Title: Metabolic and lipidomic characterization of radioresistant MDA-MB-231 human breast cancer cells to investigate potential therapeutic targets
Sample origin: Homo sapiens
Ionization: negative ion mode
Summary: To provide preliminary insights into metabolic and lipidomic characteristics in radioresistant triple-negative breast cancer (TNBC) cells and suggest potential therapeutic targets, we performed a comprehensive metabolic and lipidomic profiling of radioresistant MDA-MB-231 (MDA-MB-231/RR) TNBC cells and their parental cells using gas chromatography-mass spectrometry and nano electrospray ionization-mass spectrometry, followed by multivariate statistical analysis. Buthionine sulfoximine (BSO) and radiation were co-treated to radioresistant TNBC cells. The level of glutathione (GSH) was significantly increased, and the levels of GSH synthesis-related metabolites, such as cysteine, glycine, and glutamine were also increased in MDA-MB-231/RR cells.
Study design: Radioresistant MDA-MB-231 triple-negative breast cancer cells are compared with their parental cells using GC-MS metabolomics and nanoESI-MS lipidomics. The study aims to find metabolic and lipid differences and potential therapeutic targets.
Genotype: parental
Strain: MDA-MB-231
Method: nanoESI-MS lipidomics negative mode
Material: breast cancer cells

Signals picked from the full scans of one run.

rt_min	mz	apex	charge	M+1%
0.81	759.9	7.9e3	-	-
0.81	886.6	6.5e3	-	-
0.81	509.1	7.2e3	1	52
0.82	747.6	7.1e3	-	-
0.82	563.0	1.9e4	1	49
0.82	584.2	8.9e3	-	-
0.82	585.1	1.3e4	-	-
0.83	535.1	1.2e4	-	-
0.83	560.7	7.5e3	-	-
0.83	887.6	6.6e3	-	-
0.83	788.6	9.9e3	-	-
0.83	536.4	7.5e3	-	-
0.84	562.2	1.3e4	-	-
0.84	565.2	1.0e4	-	-
0.84	566.3	8.3e3	-	-
0.84	608.5	6.7e3	-	-
0.84	534.3	6.5e3	-	-
0.84	608.9	7.0e3	-	-
0.85	536.8	1.3e4	-	-
0.85	787.2	6.6e3	-	-
0.85	566.1	8.7e3	1	47
0.85	863.6	6.3e3	-	-
0.85	537.1	1.6e4	1	37
0.85	594.3	8.5e3	1	59
0.85	509.1	7.3e3	-	-
0.85	563.1	2.0e4	-	-
0.85	585.0	1.4e4	-	-
0.86	565.6	8.7e3	-	-
0.86	747.6	7.2e3	-	-
0.86	584.5	1.2e4	-	-
0.86	835.6	6.8e3	1	58
0.86	760.4	9.2e3	-	-
0.87	559.2	7.2e3	-	-
0.87	565.0	1.1e4	-	-
0.87	887.6	6.5e3	1	40
0.88	536.4	1.0e4	-	-
0.88	561.1	9.1e3	-	-
0.88	563.8	8.4e3	-	-
0.88	594.3	7.9e3	-	-
0.89	584.5	1.3e4	-	-
0.89	788.0	9.9e3	-	-
0.89	586.0	9.6e3	-	-
0.89	887.6	6.6e3	-	-
0.89	534.8	9.4e3	-	-
0.89	786.3	1.1e4	-	-
0.90	558.8	6.8e3	-	-
0.90	788.8	7.4e3	-	-
0.91	785.8	1.1e4	-	-
0.91	561.9	7.2e3	-	-
0.91	586.9	9.1e3	-	-
0.91	563.1	2.2e4	-	-
0.91	535.1	1.2e4	-	-
0.91	585.2	1.1e4	-	-
0.91	582.9	6.5e3	-	-
0.92	536.2	6.9e3	-	-
0.92	610.6	6.4e3	-	-
0.92	785.9	1.2e4	1	67
0.92	760.7	7.1e3	-	-
0.93	885.6	9.4e3	-	-
0.93	566.2	7.9e3	1	57
0.93	587.3	7.3e3	-	-
0.93	582.9	6.3e3	-	-
0.94	885.6	8.9e3	-	-
0.94	565.0	1.2e4	-	-
0.94	559.1	7.0e3	-	-
0.94	537.1	1.7e4	-	-
0.94	564.1	1.2e4	-	-
0.94	586.3	7.0e3	-	-
0.95	586.1	8.7e3	-	-
0.95	609.0	6.7e3	-	-
0.95	584.2	6.6e3	-	-
0.95	561.1	8.5e3	-	-
0.95	863.7	6.3e3	-	-
0.95	786.7	1.1e4	-	-
0.95	562.3	8.2e3	-	-
0.96	586.4	9.4e3	-	-
0.96	760.2	7.7e3	-	-
0.96	788.0	8.0e3	-	-
0.96	562.5	1.2e4	-	-
0.97	536.1	8.5e3	-	-
0.97	535.9	7.4e3	-	-
0.98	610.9	6.5e3	-	-
0.98	535.1	1.2e4	-	-
0.98	561.4	7.8e3	-	-
0.98	585.1	1.4e4	-	-
0.99	787.3	1.0e4	-	-
0.99	608.8	7.9e3	-	-
0.99	887.7	6.9e3	1	73
0.99	786.2	1.2e4	-	-
0.99	561.9	7.2e3	-	-
1.00	760.3	9.2e3	-	-
1.00	887.6	7.8e3	-	-
1.00	885.6	9.0e3	1	56
1.00	760.1	7.8e3	-	-
1.00	566.0	7.5e3	-	-
1.01	788.4	1.1e4	-	-
1.01	565.0	1.2e4	-	-
1.01	885.6	8.5e3	-	-
1.01	564.2	1.1e4	-	-
1.01	585.9	1.0e4	-	-
1.02	536.5	7.9e3	-	-
1.02	562.0	7.6e3	-	-
1.02	584.9	1.4e4	-	-
1.02	559.0	7.3e3	-	-
1.02	835.6	7.1e3	-	-
1.03	785.8	1.1e4	-	-
1.03	562.1	8.3e3	-	-
1.03	747.6	7.2e3	-	-
1.03	759.7	6.5e3	-	-
1.03	585.8	7.2e3	-	-
1.04	564.4	1.2e4	-	-
1.04	586.8	7.9e3	-	-
1.04	788.0	9.2e3	-	-
1.04	534.8	9.2e3	-	-
1.04	594.2	9.2e3	-	-
1.04	537.0	1.4e4	-	-
1.04	535.1	1.2e4	-	-
1.05	760.6	7.6e3	-	-
1.05	558.8	7.2e3	-	-
1.05	564.0	1.2e4	-	-
1.05	587.0	9.7e3	-	-
1.05	586.0	7.9e3	-	-
1.05	785.9	1.2e4	-	-
1.06	887.7	8.2e3	-	-
1.06	558.3	6.3e3	-	-
1.06	561.2	9.6e3	-	-
1.06	787.8	6.4e3	-	-
1.06	584.2	9.6e3	-	-
1.07	594.2	1.0e4	-	-
1.07	885.6	8.4e3	-	-
1.07	863.6	6.3e3	-	-
1.08	536.4	8.2e3	-	-
1.08	785.3	7.8e3	-	-
1.08	747.6	6.7e3	1	70
1.08	562.7	1.7e4	-	-
1.08	788.4	1.2e4	-	-
1.09	594.2	9.8e3	-	-
1.09	566.1	8.5e3	-	-
1.09	786.4	1.1e4	-	-
1.09	760.3	8.4e3	-	-
1.09	611.0	7.3e3	-	-
1.09	583.3	6.7e3	-	-
1.09	537.0	1.5e4	-	-
1.09	565.1	1.3e4	-	-
1.09	584.7	1.2e4	-	-
1.09	610.4	6.7e3	-	-
1.10	585.4	1.2e4	-	-
1.10	584.2	1.1e4	-	-
1.10	560.9	9.0e3	-	-
1.10	593.9	7.1e3	-	-
1.10	537.8	8.3e3	-	-
1.11	539.0	6.6e3	-	-
1.11	535.8	6.8e3	-	-
1.11	608.9	7.5e3	-	-
1.11	561.5	6.8e3	-	-
1.12	564.6	8.4e3	-	-
1.12	586.0	8.4e3	-	-
1.12	586.8	8.8e3	-	-
1.12	565.1	1.3e4	-	-
1.12	610.9	7.8e3	-	-
1.12	562.0	8.5e3	-	-
1.13	584.6	1.1e4	-	-
1.13	587.0	8.9e3	-	-
1.13	747.6	7.5e3	-	-
1.13	786.0	1.1e4	-	-
1.13	564.1	1.3e4	-	-
1.13	566.4	7.4e3	-	-
1.14	587.2	7.7e3	-	-
1.14	885.6	9.9e3	-	-
1.14	760.1	8.3e3	-	-
1.14	561.2	8.2e3	-	-
1.14	786.9	7.6e3	-	-
1.14	509.1	6.9e3	-	-
1.15	585.0	1.4e4	-	-
1.15	885.8	8.4e3	-	-
1.15	807.8	6.3e3	-	-
1.15	537.1	1.5e4	-	-
1.15	564.8	1.3e4	-	-
1.15	586.1	7.8e3	-	-
1.16	594.2	9.6e3	1	55
1.16	887.6	7.1e3	-	-
1.16	558.9	7.6e3	-	-
1.16	562.1	8.8e3	-	-
1.16	564.6	8.5e3	-	-
1.16	564.0	1.1e4	-	-
1.16	608.6	6.7e3	-	-
1.17	586.1	8.8e3	-	-
1.17	559.1	6.7e3	-	-
1.18	560.7	7.6e3	-	-
1.18	887.6	8.6e3	1	52
1.18	760.7	8.1e3	-	-
1.18	561.7	7.0e3	-	-
1.18	565.1	1.2e4	-	-
1.18	863.7	7.5e3	-	-
1.18	537.3	1.4e4	1	34
1.19	566.1	8.9e3	-	-
1.19	560.8	7.4e3	-	-
1.19	538.3	6.3e3	-	-
1.19	787.3	8.9e3	-	-
1.19	586.7	8.6e3	-	-
1.19	609.1	6.7e3	-	-
1.19	885.6	9.1e3	-	-
1.19	759.9	8.6e3	-	-
1.19	561.2	8.4e3	-	-
1.20	747.6	6.9e3	-	-
1.20	594.2	1.2e4	-	-
1.20	785.5	8.8e3	-	-
1.20	786.8	9.7e3	-	-
1.21	887.8	7.1e3	-	-
1.21	583.0	6.5e3	-	-
1.21	760.3	9.5e3	-	-
1.21	584.1	7.9e3	-	-
1.21	509.1	7.5e3	-	-
1.22	564.1	1.2e4	-	-
1.22	786.1	1.1e4	-	-
1.22	586.9	8.3e3	-	-
1.22	534.8	8.0e3	-	-
1.22	536.5	7.5e3	-	-
1.22	584.5	1.2e4	-	-
1.23	536.2	7.5e3	-	-
1.23	535.3	1.1e4	-	-
1.23	564.9	1.1e4	-	-
1.24	887.6	7.9e3	-	-
1.24	558.9	7.2e3	-	-
1.24	537.1	1.6e4	-	-
1.24	608.7	7.2e3	-	-
1.24	564.9	1.2e4	-	-
1.24	586.0	7.8e3	-	-
1.24	559.0	6.9e3	-	-
1.25	787.0	7.2e3	-	-
1.25	863.6	6.3e3	-	-
1.25	787.4	7.5e3	-	-
1.25	586.7	8.1e3	-	-
1.25	535.1	1.2e4	-	-
1.25	509.1	6.9e3	-	-
1.26	587.2	8.0e3	-	-
1.26	885.6	8.2e3	1	70
1.26	610.8	6.5e3	-	-
1.26	568.2	6.4e3	-	-
1.26	759.8	7.0e3	-	-
1.26	760.5	8.8e3	-	-
1.26	562.0	7.9e3	-	-
1.26	536.1	7.4e3	-	-
1.27	788.3	1.0e4	1	60
1.27	587.0	9.1e3	1	57
1.27	786.6	1.1e4	-	-
1.27	887.6	6.9e3	1	57
1.27	747.6	7.4e3	-	-
1.27	747.6	6.8e3	-	-
1.27	565.1	1.1e4	-	-
1.28	807.5	6.3e3	-	-
1.28	585.1	1.3e4	-	-
1.28	587.3	9.5e3	-	-
1.28	594.0	8.0e3	-	-
1.28	596.2	6.3e3	-	-
1.28	566.2	7.5e3	-	-
1.28	786.1	1.2e4	-	-
1.28	610.2	6.6e3	-	-
1.29	562.1	8.2e3	-	-
1.29	536.6	1.1e4	-	-
1.29	761.2	6.3e3	-	-
1.30	887.6	7.0e3	1	60
1.30	564.0	1.2e4	-	-
1.30	786.0	1.1e4	-	-
1.30	586.6	8.6e3	-	-
1.30	565.0	1.2e4	-	-
1.30	535.0	1.2e4	-	-
1.30	536.1	8.0e3	-	-
1.30	788.5	1.0e4	-	-
1.30	558.6	6.4e3	-	-
1.30	509.0	6.3e3	-	-
1.31	885.6	9.3e3	-	-
1.31	584.8	1.4e4	-	-
1.31	594.3	9.7e3	1	54
1.31	561.0	8.3e3	-	-
1.32	566.0	8.0e3	-	-
1.32	564.7	1.0e4	-	-
1.32	787.6	7.0e3	-	-
1.32	562.7	1.7e4	-	-
1.33	584.2	9.7e3	-	-
1.33	559.0	8.0e3	-	-
1.33	560.8	7.2e3	-	-
1.33	564.3	1.0e4	-	-
1.33	536.7	1.2e4	-	-
1.34	586.0	9.1e3	-	-
1.34	609.0	6.4e3	-	-
1.34	747.5	6.4e3	-	-
1.35	564.4	1.2e4	-	-
1.35	584.3	1.0e4	-	-
1.35	586.5	9.1e3	-	-
1.36	887.6	6.7e3	-	-
1.36	509.1	7.2e3	-	-
1.36	558.9	7.1e3	-	-
1.36	788.6	1.0e4	-	-
1.36	785.2	6.6e3	-	-
1.37	759.9	6.9e3	-	-
1.37	610.5	6.6e3	-	-
1.37	562.6	1.5e4	-	-
1.37	582.9	6.7e3	-	-
1.37	565.0	1.4e4	-	-
1.37	786.2	1.1e4	-	-
1.38	564.1	1.3e4	-	-
1.38	565.9	7.2e3	-	-
1.38	536.4	6.5e3	-	-
1.39	534.8	8.3e3	-	-
1.39	535.4	9.8e3	-	-
1.39	561.2	9.5e3	-	-
1.39	785.9	1.3e4	-	-
1.39	760.3	9.3e3	-	-
1.39	566.2	8.2e3	-	-
1.39	788.3	1.0e4	-	-
1.39	558.9	7.6e3	-	-
1.40	747.6	7.2e3	-	-
1.40	535.1	1.1e4	-	-
1.40	786.5	1.0e4	-	-
1.40	586.1	7.7e3	-	-
1.40	760.1	7.3e3	-	-
1.40	509.1	6.4e3	-	-
1.41	565.1	1.2e4	-	-
1.41	585.0	1.5e4	-	-
1.41	887.6	7.0e3	-	-
1.41	863.6	7.3e3	1	53
1.42	608.4	6.7e3	-	-
1.42	535.1	1.1e4	-	-
1.42	760.3	8.7e3	-	-
1.43	563.1	2.0e4	-	-
1.43	536.2	7.4e3	-	-
1.43	610.9	6.3e3	-	-
1.43	785.6	8.9e3	-	-
1.43	566.1	8.1e3	-	-
1.44	536.6	1.1e4	-	-
1.44	787.1	8.1e3	-	-
1.44	885.6	9.9e3	-	-
1.44	585.8	7.7e3	-	-
1.44	609.1	7.1e3	-	-
1.45	566.2	7.9e3	-	-
1.45	584.0	7.3e3	-	-
1.45	593.8	6.3e3	-	-
1.45	760.2	8.8e3	-	-
1.46	564.8	1.2e4	1	52
1.46	565.2	1.2e4	-	-
1.46	760.7	9.2e3	-	-
1.46	560.8	7.9e3	-	-
1.46	885.7	8.6e3	1	58
1.46	562.3	7.5e3	-	-
1.47	586.8	8.6e3	-	-
1.47	887.6	7.3e3	-	-
1.47	608.4	6.4e3	-	-
1.47	562.7	1.7e4	-	-
1.47	537.2	1.4e4	-	-
1.47	594.2	1.1e4	-	-
1.48	747.7	6.6e3	1	64
1.48	786.3	1.1e4	-	-
1.48	789.4	7.6e3	-	-
1.48	535.5	7.9e3	-	-
1.48	537.0	1.5e4	-	-
1.49	565.1	1.2e4	1	59
1.49	608.9	6.6e3	-	-
1.49	564.2	1.2e4	-	-
1.49	885.7	8.8e3	-	-
1.49	563.3	1.8e4	-	-
1.49	585.0	1.4e4	-	-
1.49	536.6	1.1e4	-	-
1.49	584.3	9.9e3	-	-
1.49	807.7	6.9e3	-	-
1.50	788.5	1.1e4	-	-
1.50	562.4	1.0e4	-	-
1.50	558.7	6.6e3	-	-
1.51	787.3	7.8e3	-	-
1.51	561.0	8.7e3	-	-
1.51	887.7	6.8e3	1	51
1.52	561.6	7.4e3	-	-
1.52	509.0	7.1e3	-	-
1.52	559.0	7.2e3	-	-
1.53	786.3	1.2e4	-	-
1.53	562.1	8.4e3	-	-
1.53	609.1	7.3e3	-	-
1.53	887.6	7.1e3	-	-
1.53	536.2	8.4e3	-	-
1.53	786.5	1.0e4	-	-
1.53	587.0	8.8e3	-	-
1.54	586.1	7.6e3	-	-
1.55	564.0	1.3e4	-	-
1.55	760.6	8.3e3	-	-
1.55	536.5	7.2e3	-	-
1.55	885.6	9.6e3	-	-
1.55	887.6	7.7e3	-	-
1.55	566.3	8.3e3	-	-
1.55	747.6	6.9e3	-	-
1.55	585.1	1.4e4	-	-
1.55	564.9	1.1e4	-	-
1.55	594.2	9.8e3	-	-
1.56	760.2	8.5e3	-	-
1.56	537.0	1.5e4	-	-
1.56	788.5	1.1e4	-	-
1.56	535.2	1.1e4	-	-
1.56	535.8	6.4e3	-	-
1.57	584.0	7.4e3	-	-
1.57	787.5	9.4e3	-	-
1.57	594.3	1.0e4	-	-
